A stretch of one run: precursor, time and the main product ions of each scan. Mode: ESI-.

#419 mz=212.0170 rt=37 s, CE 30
196.9583/0.074
156.0104/0.210
148.1113/1.000
146.0958/0.488
140.9997/0.347
136.0421/0.243
134.0264/0.062
92.0488/0.346

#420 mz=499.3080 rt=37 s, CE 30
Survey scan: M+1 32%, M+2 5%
499.3074/1.000
416.8294/0.011
132.0583/0.007
96.9586/0.008

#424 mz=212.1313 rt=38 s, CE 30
156.0108/0.263
148.1113/1.000
146.0958/0.530
140.9998/0.363
136.0419/0.237
134.0264/0.058
92.0489/0.334

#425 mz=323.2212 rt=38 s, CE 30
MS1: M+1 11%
323.2210/0.227
305.2109/1.000
261.2213/0.051
254.9054/0.077

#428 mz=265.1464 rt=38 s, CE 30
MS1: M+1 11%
265.1462/1.000
203.7699/0.039
201.1782/0.052
176.9279/0.043
96.9583/0.280
88.9597/0.038
71.0985/0.033

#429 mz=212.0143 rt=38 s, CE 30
156.0105/0.208
148.1114/1.000
146.0957/0.491
140.9997/0.342
136.0420/0.217
134.0264/0.062
92.0488/0.304

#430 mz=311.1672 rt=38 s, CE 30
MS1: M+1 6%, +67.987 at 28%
311.1670/1.000
292.8896/0.210
274.9133/0.013
274.8794/0.388
269.2115/0.011
203.0239/0.015
197.0252/0.016
183.0108/0.021
179.1565/0.009

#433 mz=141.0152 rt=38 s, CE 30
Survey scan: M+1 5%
141.0183/0.909
134.9407/1.000
133.2331/0.831
112.5994/0.949
79.6590/0.769
75.5538/0.760

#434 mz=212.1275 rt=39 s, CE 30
156.0107/0.221
148.1114/1.000
146.0957/0.498
140.9998/0.294
136.0420/0.241
134.0262/0.056
92.0489/0.329

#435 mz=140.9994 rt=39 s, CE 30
132.7915/1.000

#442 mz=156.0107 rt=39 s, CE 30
156.0107/1.000
92.0488/0.445
79.9794/0.021
78.9717/0.024

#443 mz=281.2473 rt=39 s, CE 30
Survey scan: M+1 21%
281.2471/1.000
266.1574/0.017
247.7966/0.018
198.8446/0.070
174.9818/0.016

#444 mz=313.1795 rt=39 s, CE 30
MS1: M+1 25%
313.1797/1.000
309.9567/0.006
309.2617/0.006
294.8882/0.027
292.8926/0.010
276.8777/0.036
274.8798/0.037
269.1904/0.036
219.9035/0.006
202.9248/0.007
173.0955/0.006
138.1708/0.006
111.1031/0.006

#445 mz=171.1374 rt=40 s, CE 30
171.1373/1.000
127.0745/0.040
89.0226/0.017

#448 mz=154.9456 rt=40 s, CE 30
154.9456/1.000
154.9148/0.005

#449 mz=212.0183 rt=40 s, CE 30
156.0107/0.212
148.1114/1.000
146.0957/0.481
140.9997/0.371
136.0419/0.227
134.0263/0.060
92.0488/0.309

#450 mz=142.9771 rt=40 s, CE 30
142.9767/1.000
86.8999/0.426

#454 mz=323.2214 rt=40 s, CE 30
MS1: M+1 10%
323.2206/0.188
305.2419/0.021
305.2108/1.000
305.1708/0.026
304.2137/0.026
261.2236/0.031
254.9046/0.089
201.1728/0.025
200.8688/0.024
112.0266/0.021

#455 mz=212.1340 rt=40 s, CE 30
212.1363/0.080
156.0107/0.219
148.1114/1.000
146.0958/0.495
140.9998/0.298
136.0419/0.252
134.0262/0.050
92.0488/0.288

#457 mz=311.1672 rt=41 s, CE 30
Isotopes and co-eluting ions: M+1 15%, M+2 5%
311.1671/1.000
292.8902/0.035
274.8794/0.065
183.0102/0.058

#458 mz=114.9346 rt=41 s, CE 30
114.9345/1.000

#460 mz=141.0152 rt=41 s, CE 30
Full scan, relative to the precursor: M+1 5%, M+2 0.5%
125.9224/1.000
113.0815/0.972
104.4613/0.928

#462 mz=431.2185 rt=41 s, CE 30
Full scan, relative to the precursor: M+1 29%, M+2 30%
412.8245/0.110
395.2418/1.000
348.8462/0.084
201.1839/0.143
179.1070/0.062
170.8876/0.062
150.0160/0.075

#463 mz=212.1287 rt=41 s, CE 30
156.0106/0.220
148.1113/1.000
146.0957/0.514
140.9996/0.352
136.0419/0.257
134.0263/0.069
92.0489/0.328

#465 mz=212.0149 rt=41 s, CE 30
156.0106/0.183
148.1113/1.000
146.0957/0.433
140.9997/0.330
136.0419/0.216
134.0264/0.059
92.0488/0.294

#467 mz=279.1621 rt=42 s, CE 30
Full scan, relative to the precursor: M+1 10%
279.1621/1.000
196.9338/0.036
178.9263/0.008
176.9274/0.011
96.9584/0.306

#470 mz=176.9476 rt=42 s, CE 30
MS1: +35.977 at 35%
176.9474/0.156
158.9373/0.107
156.9413/1.000
94.9790/0.083

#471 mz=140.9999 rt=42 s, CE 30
79.0194/1.000

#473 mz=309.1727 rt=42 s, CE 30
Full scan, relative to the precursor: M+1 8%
309.1727/1.000
252.1660/0.006
203.0247/0.012
122.9737/0.009
96.9584/0.175
83.9513/0.005

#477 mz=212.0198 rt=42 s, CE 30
156.0108/0.214
148.1115/1.000
146.0957/0.480
140.9996/0.329
136.0419/0.266
134.0266/0.056
92.0489/0.317

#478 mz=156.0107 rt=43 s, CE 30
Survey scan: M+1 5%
156.0107/1.000
137.8649/0.012
112.0290/0.013
92.0488/0.475
82.0369/0.011
79.9796/0.013
78.9715/0.017

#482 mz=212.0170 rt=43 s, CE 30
212.0137/0.070
156.0108/0.206
148.1114/1.000
146.0957/0.479
140.9998/0.300
136.0420/0.221
134.0268/0.057
92.0488/0.321

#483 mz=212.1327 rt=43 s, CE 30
156.0109/0.209
148.1114/1.000
146.0958/0.488
140.9997/0.373
136.0418/0.229
92.0488/0.325

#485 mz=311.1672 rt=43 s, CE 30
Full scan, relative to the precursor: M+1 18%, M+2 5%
311.1671/1.000
274.8804/0.007
184.0184/0.024
183.0104/0.018

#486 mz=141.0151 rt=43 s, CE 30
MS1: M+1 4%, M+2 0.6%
141.0186/1.000
116.1753/0.565
113.4600/0.654

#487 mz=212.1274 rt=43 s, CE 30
156.0106/0.223
148.1114/1.000
146.0957/0.488
140.9998/0.370
136.0419/0.238
92.0488/0.297

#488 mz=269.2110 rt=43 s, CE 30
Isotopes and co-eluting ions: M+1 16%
269.2113/1.000
215.1160/0.015

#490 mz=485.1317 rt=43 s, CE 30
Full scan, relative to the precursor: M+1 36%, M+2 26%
311.1669/1.000
204.4335/0.037
199.4095/0.078
107.0035/0.036
84.1653/0.037
78.2499/0.041
77.6869/0.039

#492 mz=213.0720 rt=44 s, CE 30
157.0139/0.137
156.0112/0.101
149.1149/1.000
148.1118/0.072
147.0992/0.478
142.0031/0.239
140.9996/0.146
137.0459/0.095
136.0422/0.144
93.0521/0.181
92.0489/0.178

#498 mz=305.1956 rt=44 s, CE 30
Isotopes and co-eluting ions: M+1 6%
222.9306/1.000
182.3825/0.284
141.0151/0.741
94.4972/0.258
83.6078/0.210

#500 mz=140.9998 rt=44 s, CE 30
111.0516/1.000
93.0751/0.852

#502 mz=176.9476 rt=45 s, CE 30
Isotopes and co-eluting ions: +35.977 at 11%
176.9474/0.200
158.9368/0.102
156.9413/1.000
94.9788/0.106

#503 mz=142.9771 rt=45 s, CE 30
142.9770/1.000
92.0016/0.480

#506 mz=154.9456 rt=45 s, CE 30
154.9456/1.000

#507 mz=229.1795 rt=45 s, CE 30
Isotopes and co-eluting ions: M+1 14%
229.1794/1.000
198.2683/0.019

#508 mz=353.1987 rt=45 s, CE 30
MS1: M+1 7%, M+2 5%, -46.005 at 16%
353.1986/1.000
288.8806/0.013
288.3314/0.012
271.2256/0.053
270.9240/0.072
267.8631/0.011
257.1538/0.014
252.9139/0.049
96.9583/0.188
79.9555/0.015

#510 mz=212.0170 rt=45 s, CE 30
212.0141/0.072
156.0108/0.238
148.1114/1.000
146.0957/0.511
140.9998/0.322
136.0419/0.232
134.0262/0.062
92.0488/0.308

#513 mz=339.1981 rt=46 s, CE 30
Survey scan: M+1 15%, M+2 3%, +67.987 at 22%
339.1981/1.000
256.9022/0.015
183.0105/0.036
174.9909/0.009

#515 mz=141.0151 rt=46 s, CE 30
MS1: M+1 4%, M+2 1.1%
141.0184/1.000
122.7539/0.848
77.8401/0.833
71.2505/0.866

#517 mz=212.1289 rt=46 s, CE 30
156.0107/0.272
148.1114/1.000
146.0957/0.509
140.9996/0.340
136.0421/0.243
134.0265/0.052
92.0488/0.353

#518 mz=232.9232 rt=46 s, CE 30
232.9232/1.000
214.9125/0.729
172.9562/0.106
154.9453/0.113

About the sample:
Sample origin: Homo sapiens
Instrument: Thermo Q Exactive Plus Orbitrap
This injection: material: jejunum lumen supernatant; method: CSH, negative mode; time: time point 20; factor: Time point 20
Project: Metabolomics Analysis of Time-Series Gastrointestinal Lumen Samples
